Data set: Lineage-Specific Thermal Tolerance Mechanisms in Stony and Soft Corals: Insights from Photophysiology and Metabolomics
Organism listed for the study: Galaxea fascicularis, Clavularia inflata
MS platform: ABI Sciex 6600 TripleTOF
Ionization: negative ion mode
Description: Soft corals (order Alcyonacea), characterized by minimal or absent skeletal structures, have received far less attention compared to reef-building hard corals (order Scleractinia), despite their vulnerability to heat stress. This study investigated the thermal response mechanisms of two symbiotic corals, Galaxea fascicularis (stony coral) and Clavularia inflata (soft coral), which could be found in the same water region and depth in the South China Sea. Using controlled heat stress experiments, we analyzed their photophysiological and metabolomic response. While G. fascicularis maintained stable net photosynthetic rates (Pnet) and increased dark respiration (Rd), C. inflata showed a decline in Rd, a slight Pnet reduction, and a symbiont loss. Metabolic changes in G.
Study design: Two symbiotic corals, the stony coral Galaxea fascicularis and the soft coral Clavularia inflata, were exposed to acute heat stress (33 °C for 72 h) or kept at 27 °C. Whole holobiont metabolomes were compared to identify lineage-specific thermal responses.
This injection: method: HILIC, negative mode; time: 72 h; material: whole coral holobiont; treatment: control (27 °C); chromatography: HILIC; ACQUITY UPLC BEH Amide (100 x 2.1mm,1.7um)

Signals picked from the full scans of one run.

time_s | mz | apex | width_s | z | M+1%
155 | 1077.411 | 4.3e3 | 3 | - | -
155 | 611.239 | 2.3e3 | 2 | - | -
155 | 446.225 | 2.0e3 | 4 | - | -
156 | 730.460 | 2.6e4 | 2 | 1 | 36
156 | 613.237 | 2.3e4 | 4 | - | -
156 | 243.061 | 1.7e4 | 6 | 1 | 8
156 | 760.505 | 1.1e4 | 4 | - | -
156 | 615.233 | 1.0e4 | 4 | - | -
156 | 553.513 | 7.5e3 | 4 | - | -
156 | 905.517 | 6.6e3 | 4 | - | -
156 | 716.458 | 5.4e3 | 3 | - | -
156 | 665.176 | 4.7e3 | 2 | - | -
156 | 136.891 | 4.3e3 | 20 | - | -
156 | 918.494 | 4.3e3 | 5 | - | -
156 | 575.241 | 4.0e3 | 2 | - | -
156 | 616.228 | 3.5e3 | 3 | - | -
156 | 887.569 | 2.9e3 | 4 | - | -
156 | 1005.473 | 2.5e3 | 4 | - | -
156 | 271.999 | 2.1e3 | 16 | - | -
156 | 702.449 | 1.8e3 | 7 | - | -
156 | 226.995 | 2.4e4 | 22 | - | -
156 | 939.481 | 2.3e4 | 3 | 1 | 49
156 | 134.893 | 1.7e4 | 6 | - | -
156 | 173.008 | 1.4e4 | 26 | - | -
156 | 553.264 | 1.4e4 | 5 | 1 | 29
156 | 133.628 | 1.0e4 | 7 | - | -
156 | 700.124 | 4.4e3 | 3 | - | -
156 | 736.184 | 4.0e3 | 4 | - | -
156 | 673.126 | 3.4e3 | 11 | - | -
156 | 300.039 | 2.7e3 | 4 | - | -
156 | 335.060 | 2.6e3 | 12 | - | -
156 | 132.867 | 1.9e3 | 7 | - | -
157 | 874.338 | 5.2e3 | 4 | - | -
157 | 690.337 | 2.9e3 | 5 | - | -
158 | 670.189 | 3.2e4 | 4 | - | -
158 | 701.112 | 2.2e4 | 2 | 1 | 59
158 | 531.163 | 1.9e4 | 4 | 1 | 56
158 | 608.683 | 1.6e4 | 2 | 2 | 72
158 | 917.496 | 1.3e4 | 4 | - | -
158 | 857.154 | 3.0e3 | 4 | - | -
158 | 483.268 | 2.7e4 | 3 | 1 | 18
158 | 641.109 | 2.6e4 | 4 | 1 | 47
158 | 659.145 | 1.2e4 | 6 | - | -
158 | 671.184 | 1.1e4 | 5 | - | -
158 | 1091.459 | 1.0e4 | 3 | - | -
158 | 660.152 | 9.5e3 | 4 | 1 | 57
158 | 452.090 | 4.5e3 | 7 | - | -
158 | 1090.445 | 4.1e3 | 2 | - | -
158 | 229.064 | 3.3e3 | 5 | - | -
158 | 563.185 | 3.1e3 | 4 | - | -
159 | 481.254 | 3.0e4 | 2 | 1 | 17
159 | 675.133 | 6.8e3 | 7 | 1 | 43
159 | 575.178 | 3.2e3 | 2 | - | -
159 | 648.456 | 1.8e4 | 3 | 1 | 39
159 | 1025.519 | 1.7e4 | 4 | 1 | 66
159 | 895.510 | 1.6e4 | 3 | 1 | 40
159 | 377.266 | 1.1e4 | 2 | - | -
159 | 893.492 | 9.4e3 | 4 | 1 | 37
159 | 627.277 | 5.9e3 | 3 | 1 | 32
159 | 397.140 | 2.9e3 | 3 | - | -
160 | 337.121 | 2.7e4 | 4 | 1 | 17
160 | 1025.511 | 2.4e4 | 3 | 1 | 46
160 | 155.910 | 1.5e4 | 15 | - | -
160 | 198.953 | 1.4e4 | 18 | - | -
160 | 258.920 | 1.3e4 | 17 | - | -
160 | 157.908 | 1.2e4 | 15 | - | -
160 | 871.513 | 9.8e3 | 3 | 1 | 39
160 | 991.514 | 8.7e3 | 6 | 1 | 59
160 | 182.933 | 8.1e3 | 12 | - | -
160 | 325.201 | 7.1e3 | 20 | 1 | 16
160 | 124.991 | 6.0e3 | 17 | - | -
160 | 1023.507 | 5.9e3 | 4 | 1 | 57
160 | 981.492 | 5.6e3 | 8 | - | -
160 | 312.907 | 4.2e3 | 15 | 1 | 29
160 | 259.017 | 3.9e3 | 8 | - | -
160 | 623.170 | 3.8e3 | 8 | - | -
160 | 379.261 | 3.4e3 | 3 | - | -
160 | 184.932 | 3.0e3 | 13 | - | -
160 | 424.972 | 2.9e3 | 11 | - | -
160 | 226.029 | 2.2e3 | 14 | - | -
160 | 365.194 | 2.0e3 | 13 | - | -
161 | 869.493 | 4.5e3 | 3 | 1 | 50
161 | 621.172 | 3.8e3 | 4 | - | -
161 | 142.998 | 3.3e3 | 15 | - | -
161 | 159.905 | 3.0e3 | 14 | - | -
161 | 276.930 | 2.6e3 | 16 | - | -
161 | 866.548 | 2.2e3 | 3 | - | -
161 | 800.531 | 2.0e3 | 9 | - | -
161 | 373.069 | 1.1e4 | 4 | - | -
161 | 997.507 | 5.4e3 | 3 | - | -
161 | 558.328 | 4.6e3 | 5 | - | -
161 | 250.144 | 2.7e3 | 18 | - | -
161 | 380.903 | 2.2e3 | 12 | - | -
161 | 180.931 | 2.2e3 | 12 | - | -
161 | 301.986 | 2.1e3 | 7 | - | -
161 | 728.493 | 1.8e3 | 3 | - | -
162 | 620.423 | 2.6e4 | 4 | 1 | 35
162 | 999.501 | 1.2e4 | 5 | 1 | 57
162 | 393.201 | 8.2e3 | 3 | - | -
162 | 650.472 | 6.3e3 | 4 | 1 | 37
162 | 203.024 | 3.4e3 | 13 | - | -
162 | 640.370 | 2.8e3 | 3 | - | -
162 | 998.499 | 2.6e3 | 6 | - | -
163 | 657.135 | 3.0e4 | 3 | 1 | 56
163 | 830.583 | 1.9e4 | 4 | 1 | 50
163 | 1007.508 | 6.5e3 | 13 | 1 | 63
163 | 197.958 | 3.2e3 | 15 | - | -
163 | 353.232 | 2.8e3 | 10 | - | -
163 | 223.072 | 2.8e3 | 5 | - | -
163 | 343.036 | 2.2e3 | 17 | - | -
163 | 642.377 | 2.1e3 | 4 | - | -
163 | 361.178 | 1.9e3 | 9 | - | -
163 | 300.216 | 1.8e3 | 3 | - | -
163 | 199.953 | 1.6e3 | 15 | - | -
163 | 1009.521 | 2.6e4 | 7 | 1 | 55
163 | 700.463 | 6.6e3 | 3 | 1 | 40
163 | 828.565 | 4.3e3 | 5 | 1 | 55
163 | 330.917 | 3.1e3 | 11 | - | -
163 | 300.038 | 3.1e3 | 17 | - | -
163 | 714.433 | 2.3e3 | 3 | - | -
163 | 910.625 | 2.3e3 | 3 | - | -
163 | 259.921 | 2.2e3 | 16 | - | -
163 | 156.911 | 2.0e3 | 11 | - | -
163 | 252.941 | 1.9e3 | 14 | - | -
164 | 135.032 | 3.0e4 | 8 | 1 | 10
164 | 983.506 | 1.8e4 | 7 | 1 | 55
164 | 246.137 | 4.7e3 | 4 | - | -
164 | 622.436 | 4.0e3 | 5 | - | -
164 | 257.927 | 3.9e3 | 12 | - | -
164 | 577.237 | 3.3e3 | 7 | 1 | 41
164 | 302.926 | 2.8e3 | 15 | - | -
164 | 579.251 | 2.8e3 | 8 | - | -
164 | 805.559 | 1.8e3 | 6 | - | -
165 | 613.230 | 2.6e4 | 3 | 1 | 40
165 | 653.199 | 2.5e4 | 3 | 1 | 30
165 | 802.553 | 2.3e4 | 5 | 1 | 48
165 | 772.199 | 1.5e4 | 3 | 1 | 60
165 | 467.248 | 1.3e4 | 3 | 1 | 25
165 | 882.592 | 1.1e4 | 4 | 1 | 50
165 | 553.515 | 6.6e3 | 3 | - | -
165 | 832.593 | 6.3e3 | 6 | 1 | 37
165 | 148.863 | 4.8e3 | 18 | - | -
165 | 617.215 | 3.9e3 | 3 | - | -
165 | 665.181 | 3.9e3 | 3 | - | -
165 | 219.080 | 3.6e3 | 7 | - | -
165 | 371.036 | 3.4e3 | 11 | - | -
165 | 148.007 | 3.3e3 | 5 | - | -
165 | 503.223 | 2.9e3 | 3 | - | -
165 | 961.517 | 2.1e3 | 7 | 1 | 53
165 | 673.240 | 2.1e3 | 7 | - | -
165 | 299.992 | 1.9e3 | 17 | - | -
165 | 707.147 | 1.9e3 | 3 | - | -
165 | 788.172 | 1.7e3 | 12 | - | -
165 | 377.256 | 6.6e3 | 5 | - | -
165 | 676.161 | 4.9e3 | 3 | - | -
165 | 575.247 | 4.5e3 | 3 | - | -
165 | 896.572 | 2.8e3 | 4 | - | -
165 | 379.252 | 1.8e3 | 5 | - | -
165 | 498.302 | 1.7e3 | 3 | - | -
166 | 553.264 | 1.7e4 | 3 | - | -
166 | 303.137 | 1.5e4 | 3 | 1 | 15
166 | 144.869 | 1.3e4 | 20 | - | -
166 | 454.078 | 4.7e3 | 3 | - | -
166 | 1149.598 | 4.5e3 | 7 | - | -
166 | 452.080 | 4.4e3 | 3 | - | -
166 | 369.225 | 2.4e3 | 10 | - | -
167 | 146.866 | 1.5e4 | 21 | - | -
167 | 131.889 | 9.9e3 | 18 | - | -
167 | 669.181 | 5.9e3 | 4 | 1 | 51
167 | 692.129 | 3.5e3 | 5 | - | -
167 | 694.122 | 2.8e3 | 3 | - | -
167 | 767.397 | 1.8e3 | 8 | - | -
167 | 159.029 | 1.7e3 | 11 | - | -
167 | 675.133 | 1.5e4 | 4 | 1 | 43
167 | 154.933 | 2.2e3 | 20 | - | -
167 | 197.092 | 1.7e3 | 3 | - | -
167 | 178.977 | 1.6e3 | 17 | - | -
168 | 674.132 | 1.2e4 | 5 | - | -
168 | 1150.601 | 4.0e3 | 6 | 1 | 65
168 | 716.172 | 2.2e3 | 3 | - | -
168 | 464.985 | 2.1e3 | 7 | - | -
168 | 405.049 | 2.0e3 | 3 | - | -
168 | 637.154 | 1.9e3 | 5 | 1 | 55
169 | 702.454 | 1.2e4 | 4 | 1 | 47
169 | 236.092 | 1.1e4 | 3 | - | -
169 | 628.416 | 9.0e3 | 4 | 1 | 44
169 | 434.300 | 9.0e3 | 3 | 1 | 22
169 | 738.351 | 6.4e3 | 5 | - | -
169 | 774.329 | 4.3e3 | 3 | 1 | 44
169 | 470.276 | 3.7e3 | 3 | - | -
169 | 736.367 | 3.5e3 | 4 | 1 | 41
169 | 788.307 | 2.9e3 | 3 | 1 | 39
169 | 398.193 | 2.8e3 | 3 | 1 | 31
169 | 772.331 | 2.8e3 | 3 | 1 | 66
169 | 376.131 | 2.8e3 | 3 | - | -
169 | 472.275 | 2.7e3 | 3 | - | -
169 | 621.173 | 2.7e3 | 3 | - | -
169 | 325.085 | 2.6e3 | 3 | - | -
169 | 774.522 | 2.5e3 | 4 | - | -
169 | 854.561 | 2.3e3 | 3 | - | -
